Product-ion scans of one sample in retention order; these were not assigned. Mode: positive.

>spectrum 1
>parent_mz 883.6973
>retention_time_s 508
184.0730 (rel. int. 0.021)
359.2167 (rel. int. 0.015)
369.3499 (rel. int. 0.039)
521.4542 (rel. int. 0.023)
579.5293 (rel. int. 0.060)
619.5195 (rel. int. 0.095)
649.5128 (rel. int. 0.016)
687.5684 (rel. int. 0.013)
722.6027 (rel. int. 0.036)
727.5568 (rel. int. 0.273)
727.6348 (rel. int. 0.073)
797.6586 (rel. int. 0.167)
815.6708 (rel. int. 0.014)
823.6598 (rel. int. 0.076)
832.5829 (rel. int. 0.150)
832.6852 (rel. int. 0.238)
848.6782 (rel. int. 0.083)
883.6928 (rel. int. 1.000)

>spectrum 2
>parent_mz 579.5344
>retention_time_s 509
121.0286 (rel. int. 0.012)
149.0229 (rel. int. 1.000)
167.0331 (rel. int. 0.114)
191.0698 (rel. int. 0.023)
209.0785 (rel. int. 0.031)
279.1568 (rel. int. 0.045)
383.3294 (rel. int. 0.042)
391.2837 (rel. int. 0.168)
579.5324 (rel. int. 0.052)

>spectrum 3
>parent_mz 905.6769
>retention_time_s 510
264.2683 (rel. int. 0.303)
282.2780 (rel. int. 0.057)
575.5007 (rel. int. 0.071)
576.5038 (rel. int. 0.111)
589.4753 (rel. int. 0.044)
590.4816 (rel. int. 0.101)
604.5986 (rel. int. 0.153)
605.5463 (rel. int. 0.194)
612.6036 (rel. int. 0.120)
613.4790 (rel. int. 0.072)
614.4815 (rel. int. 0.149)
630.6144 (rel. int. 1.000)
636.6298 (rel. int. 0.041)
648.6239 (rel. int. 0.196)
654.6364 (rel. int. 0.144)
746.5958 (rel. int. 0.174)
852.7128 (rel. int. 0.070)
870.7230 (rel. int. 0.386)

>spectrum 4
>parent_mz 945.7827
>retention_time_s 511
59.0629 (rel. int. 0.034)
613.4788 (rel. int. 0.012)
870.7230 (rel. int. 0.012)
875.7075 (rel. int. 0.017)
893.7194 (rel. int. 0.033)
898.6968 (rel. int. 0.026)
905.6748 (rel. int. 0.020)
905.7600 (rel. int. 0.027)
928.6405 (rel. int. 0.019)
928.7487 (rel. int. 0.192)
933.7103 (rel. int. 1.000)
945.7807 (rel. int. 0.715)

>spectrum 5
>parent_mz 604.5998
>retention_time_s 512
133.1008 (rel. int. 0.118)
135.1155 (rel. int. 0.203)
147.1153 (rel. int. 0.192)
149.1323 (rel. int. 0.082)
159.1193 (rel. int. 0.084)
161.1311 (rel. int. 0.133)
175.1470 (rel. int. 0.114)
189.1642 (rel. int. 0.052)
215.1783 (rel. int. 0.056)
236.2336 (rel. int. 0.186)
250.2512 (rel. int. 0.136)
254.2501 (rel. int. 0.061)
261.2560 (rel. int. 0.077)
264.2669 (rel. int. 0.297)
282.2819 (rel. int. 0.176)
369.3480 (rel. int. 0.909)
369.3785 (rel. int. 0.183)
604.5956 (rel. int. 1.000)

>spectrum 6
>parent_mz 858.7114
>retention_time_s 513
654.6102 (rel. int. 0.188)
726.6352 (rel. int. 0.024)
739.6286 (rel. int. 0.046)
763.6221 (rel. int. 0.029)
778.6030 (rel. int. 0.319)
823.6746 (rel. int. 0.114)
837.6761 (rel. int. 1.000)
858.7055 (rel. int. 0.069)

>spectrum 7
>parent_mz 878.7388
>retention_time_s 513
184.0722 (rel. int. 0.092)
533.4156 (rel. int. 0.020)
543.4382 (rel. int. 0.016)
547.4660 (rel. int. 0.029)
549.4839 (rel. int. 0.066)
561.4453 (rel. int. 0.023)
587.4637 (rel. int. 0.028)
595.4718 (rel. int. 0.033)
615.4932 (rel. int. 0.042)
654.6110 (rel. int. 0.157)
726.6346 (rel. int. 0.024)
739.6304 (rel. int. 0.047)
763.6163 (rel. int. 0.018)
778.6016 (rel. int. 0.310)
823.6752 (rel. int. 0.255)
837.6758 (rel. int. 1.000)
843.7009 (rel. int. 0.051)
858.6982 (rel. int. 0.165)

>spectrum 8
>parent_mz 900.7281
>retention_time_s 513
184.0728 (rel. int. 0.095)
549.4855 (rel. int. 0.098)
561.4467 (rel. int. 0.035)
573.4850 (rel. int. 0.033)
575.5016 (rel. int. 0.033)
603.4584 (rel. int. 0.044)
615.4938 (rel. int. 0.047)
627.4592 (rel. int. 0.062)
629.4761 (rel. int. 0.045)
654.6135 (rel. int. 0.089)
778.6051 (rel. int. 0.178)
823.6749 (rel. int. 0.157)
837.6765 (rel. int. 0.628)
843.6969 (rel. int. 0.059)
858.7056 (rel. int. 0.090)
878.7027 (rel. int. 1.000)
883.6974 (rel. int. 0.052)
900.7221 (rel. int. 0.488)

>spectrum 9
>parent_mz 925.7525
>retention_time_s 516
59.0627 (rel. int. 0.018)
125.0003 (rel. int. 0.013)
184.0735 (rel. int. 0.587)
797.6867 (rel. int. 0.043)
815.6965 (rel. int. 1.000)
890.6881 (rel. int. 0.011)
925.7402 (rel. int. 0.519)

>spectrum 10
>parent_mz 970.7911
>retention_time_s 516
59.0618 (rel. int. 0.018)
184.0728 (rel. int. 0.028)
575.5043 (rel. int. 0.010)
627.4590 (rel. int. 0.011)
628.4650 (rel. int. 0.015)
797.6836 (rel. int. 0.023)
815.6956 (rel. int. 0.564)
866.5994 (rel. int. 0.016)
890.6921 (rel. int. 0.014)
908.6971 (rel. int. 0.035)
925.7374 (rel. int. 1.000)
935.7245 (rel. int. 0.027)
970.7810 (rel. int. 0.625)

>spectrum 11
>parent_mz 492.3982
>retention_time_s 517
102.1285 (rel. int. 0.255)
149.0939 (rel. int. 0.112)
163.1090 (rel. int. 0.124)
165.0903 (rel. int. 0.434)
175.1144 (rel. int. 0.039)
177.0911 (rel. int. 0.059)
189.1235 (rel. int. 0.048)
191.1021 (rel. int. 0.066)
201.1249 (rel. int. 0.037)
205.1200 (rel. int. 0.059)
219.1362 (rel. int. 0.048)
251.0490 (rel. int. 0.028)
383.3257 (rel. int. 0.026)
429.2538 (rel. int. 0.027)
429.3124 (rel. int. 0.046)
429.3670 (rel. int. 1.000)
475.3058 (rel. int. 0.029)
492.3911 (rel. int. 0.049)

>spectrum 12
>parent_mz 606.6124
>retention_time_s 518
163.1083 (rel. int. 0.027)
165.0901 (rel. int. 0.111)
191.1065 (rel. int. 0.019)
265.2748 (rel. int. 0.035)
266.2827 (rel. int. 0.320)
284.2928 (rel. int. 0.048)
307.1099 (rel. int. 0.027)
340.3560 (rel. int. 0.091)
363.1666 (rel. int. 0.050)
429.2308 (rel. int. 0.039)
429.3137 (rel. int. 0.020)
429.3450 (rel. int. 0.024)
429.3704 (rel. int. 0.415)
475.2948 (rel. int. 0.027)
492.3333 (rel. int. 0.019)
492.3922 (rel. int. 0.027)
588.6043 (rel. int. 0.158)
606.6124 (rel. int. 1.000)

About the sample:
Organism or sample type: Homo sapiens
Study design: Human plasma lipidomics after dietary interventions: a saturated versus monounsaturated fat diet for 4 weeks, or overfeeding for 2 weeks. Runs are mostly individual plasma samples plus reference pooled samples.
Material: plasma
Data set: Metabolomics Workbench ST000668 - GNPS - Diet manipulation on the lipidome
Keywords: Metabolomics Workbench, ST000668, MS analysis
